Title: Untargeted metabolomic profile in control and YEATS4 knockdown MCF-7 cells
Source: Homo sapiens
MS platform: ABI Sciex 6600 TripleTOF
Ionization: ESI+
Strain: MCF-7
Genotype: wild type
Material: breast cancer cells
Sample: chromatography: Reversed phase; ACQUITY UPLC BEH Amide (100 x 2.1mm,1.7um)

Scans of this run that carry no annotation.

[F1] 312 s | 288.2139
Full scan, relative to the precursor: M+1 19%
 Peak m/z        RA
-------------------
   70.066       999
   86.104       999
  158.098       999
  175.130       999
   60.058       666
  288.210       666
   45.000       333
   72.080       333
   74.040       333
   84.079       333

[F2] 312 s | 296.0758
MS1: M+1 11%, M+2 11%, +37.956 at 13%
 Peak m/z        RA
-------------------
   46.064       999
   87.048       999
   48.061       333
   59.051       333
   74.028       333
   76.101       333
   86.098       333
  109.999       333
  149.026       333
  163.983       333

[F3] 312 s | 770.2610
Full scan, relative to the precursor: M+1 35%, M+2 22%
 Peak m/z        RA
-------------------
  770.261       999
  316.871       105
  121.148        53
  225.218        53
  261.110        53
  270.182        53
  291.997        53
  339.920        53
  354.800        53
  366.045        53

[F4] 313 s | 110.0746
 Peak m/z        RA
-------------------
   41.972       999
   68.078       999
   69.048       999
   71.046       999
   93.047       999
   40.009       856
   42.922       856
   49.055       856
   57.046       856
   60.983       856

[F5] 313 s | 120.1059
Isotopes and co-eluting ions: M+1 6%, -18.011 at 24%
 Peak m/z        RA
-------------------
  102.096       999
   58.066       730
   59.074       390
   43.018       152
   60.083        92
  120.106        49
   44.051        48
   74.099        39
   61.029        27
   45.058        21

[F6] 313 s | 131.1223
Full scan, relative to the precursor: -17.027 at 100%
 Peak m/z        RA
-------------------
   72.082       999
   55.055       123
   43.019       116
   60.046        87
  114.093        74
  102.096        20
   58.066        19
   53.041        11

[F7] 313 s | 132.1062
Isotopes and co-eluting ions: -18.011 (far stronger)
 Peak m/z        RA
-------------------
   44.052       999
   86.098       676
   72.082       612
   73.089       562
   69.069       393
   62.929       306
   41.038       261
   43.054       209
   57.060       157
   56.058       105

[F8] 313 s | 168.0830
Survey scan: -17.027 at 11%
 Peak m/z        RA
-------------------
   95.062       999
  109.065       181
   68.050       146
  107.064       103
   97.075        81
  124.094        68
   82.055        63
   83.060        46
   80.054        28
   41.041        17

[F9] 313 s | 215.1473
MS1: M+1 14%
 Peak m/z        RA
-------------------
   72.081       999
   95.066       103
   56.050        77
   70.070        77
  156.071        77
   68.054        52
   98.061        52
  100.078        52
  109.062        52
   41.039        26

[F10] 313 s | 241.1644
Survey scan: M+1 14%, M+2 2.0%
 Peak m/z        RA
-------------------
   98.976       999
   58.066       203
   84.083       136
   72.081        99
  196.109        99
  128.107        79
   71.956        40
   94.929        40
   97.002        40
  114.056        40

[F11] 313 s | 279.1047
 Peak m/z        RA
-------------------
  149.027       999
   57.071       154
  201.052       149
  279.104       138
  241.167        38
   98.979        23
  121.039        23
   41.039        15
   93.044        15
  136.942        15

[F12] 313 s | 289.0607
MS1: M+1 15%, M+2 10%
 Peak m/z        RA
-------------------
  186.029       999
  149.034       747
  243.056       597
  140.023       448
  158.026       448
  215.057       448
  112.028       299
  130.064       299
  197.043       299
  214.026       299

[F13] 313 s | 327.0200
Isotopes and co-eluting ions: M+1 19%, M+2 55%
 Peak m/z        RA
-------------------
   98.985       999
  112.082       151
   60.968        76
   81.974        76
   89.047        76
   91.900        76
  127.019        76
  140.118        76
  144.117        76
  156.967        76

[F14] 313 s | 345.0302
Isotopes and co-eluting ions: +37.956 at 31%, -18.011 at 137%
 Peak m/z        RA
-------------------
   80.002       999
   84.048       999
   98.025       999
   98.973       999
  110.920       999
  125.071       999
  136.065       999
  143.977       999
  148.990       999
  152.066       999

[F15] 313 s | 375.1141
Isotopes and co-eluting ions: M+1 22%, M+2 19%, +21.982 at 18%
 Peak m/z        RA
-------------------
  176.879       999
  276.834       599
   85.117       200
  112.083       200
  136.891       200
  158.988       200
  160.906       200
  162.995       200
  172.097       200
  175.189       200

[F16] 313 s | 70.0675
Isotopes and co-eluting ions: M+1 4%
 Peak m/z        RA
-------------------
   70.069       999
   68.051       160
   41.041       107
   42.010        53
   43.055        53
   54.036        53
   54.469        53
   59.806        53
   47.069        46
   53.004        46

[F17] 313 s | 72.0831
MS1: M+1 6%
 Peak m/z        RA
-------------------
   42.035       999
   56.050       444
   57.056       376
   72.081       279
   53.038       112
   55.056       112
   41.025        56
   43.010        56
   44.050        56
   46.146        56

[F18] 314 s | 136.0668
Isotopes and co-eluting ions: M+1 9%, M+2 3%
 Peak m/z        RA
-------------------
  119.039       999
   91.057       208
   92.029       172
   72.081       108
   55.055        87
   67.032        87
   65.017        65
   94.042        65
   43.032        43
   56.049        43

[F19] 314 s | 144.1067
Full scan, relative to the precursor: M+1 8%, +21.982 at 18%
 Peak m/z        RA
-------------------
   85.032       999
   58.067       432
   60.082       234
   57.035       176
   59.074       160
   44.049        54
   45.058        54
   41.041        27
   70.064        27
   84.082        27

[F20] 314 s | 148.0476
 Peak m/z        RA
-------------------
   74.008       999
   46.995       307
  102.002       176
   88.024       168
   44.980       114
   85.030        56
   58.067        45
  120.015        45
   56.053        34
   57.070        23

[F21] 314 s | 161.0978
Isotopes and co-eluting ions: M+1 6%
 Peak m/z        RA
-------------------
   74.060       999
   42.035       656
   56.050       612
   71.063       244
   99.059       177
   70.070       142
   76.040       142
   98.062       142
   58.066       107
   72.045       107

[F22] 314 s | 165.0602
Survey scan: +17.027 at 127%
 Peak m/z        RA
-------------------
   82.999       999
  111.005       340
  101.012       111
   77.041        67
   91.056        67
   95.055        67
  124.028        67
   74.063        44
   92.055        44
   56.051        22

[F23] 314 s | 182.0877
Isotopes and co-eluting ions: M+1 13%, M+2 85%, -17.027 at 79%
 Peak m/z        RA
-------------------
   91.057       999
   95.051       550
  119.052       480
  136.080       465
  123.047       370
   98.978       214
   77.041        95
  147.045        54
   99.981        46
  103.058        37

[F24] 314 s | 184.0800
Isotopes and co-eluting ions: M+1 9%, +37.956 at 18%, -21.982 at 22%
 Peak m/z        RA
-------------------
   86.099       999
  125.002       764
   98.987       633
   83.000       342
   60.082       160
  111.008       160
   71.072       128
   91.057       128
  119.053       128
  121.046       128

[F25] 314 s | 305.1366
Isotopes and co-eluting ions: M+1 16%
 Peak m/z        RA
-------------------
  112.090       999
  150.058       999
  270.099       999
  152.078       799
  214.104       799
  124.079       599
  199.096       599
  232.116       599
  243.127       599
  244.118       599

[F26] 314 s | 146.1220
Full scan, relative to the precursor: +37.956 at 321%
 Peak m/z        RA
-------------------
  100.078       999
   58.068       192
   59.075       192
   60.082       192
   61.011       192
   72.081       192
   82.068       192
   84.084       192
  116.892       192
  146.123       192

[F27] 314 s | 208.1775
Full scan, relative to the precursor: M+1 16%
 Peak m/z        RA
-------------------
  208.174       999
  193.152       452
  123.073        99
  192.149        99
   60.042        50
   75.067        50
   85.002        50
   98.106        50
  100.080        50
  112.998        50

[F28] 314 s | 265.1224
 Peak m/z        RA
-------------------
  122.076       999
  223.985       690
  208.180       468
  144.051       351
  196.974       351
   71.084       117
   81.049       117
  109.143       117
  129.077       117
  133.123       117

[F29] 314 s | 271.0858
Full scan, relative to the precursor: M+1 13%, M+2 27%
 Peak m/z        RA
-------------------
  152.074       999
  150.058       599
   70.065       400
  124.092       400
  134.063       400
  163.092       400
  237.101       400
   40.931       200
   81.049       200
   98.973       200

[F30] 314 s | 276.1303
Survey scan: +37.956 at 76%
 Peak m/z        RA
-------------------
  130.053       999
   84.047       799
   60.048       599
  102.058       599
  112.043       599
   70.069       400
  101.070       400
  110.061       400
  147.086       400
  212.128       400
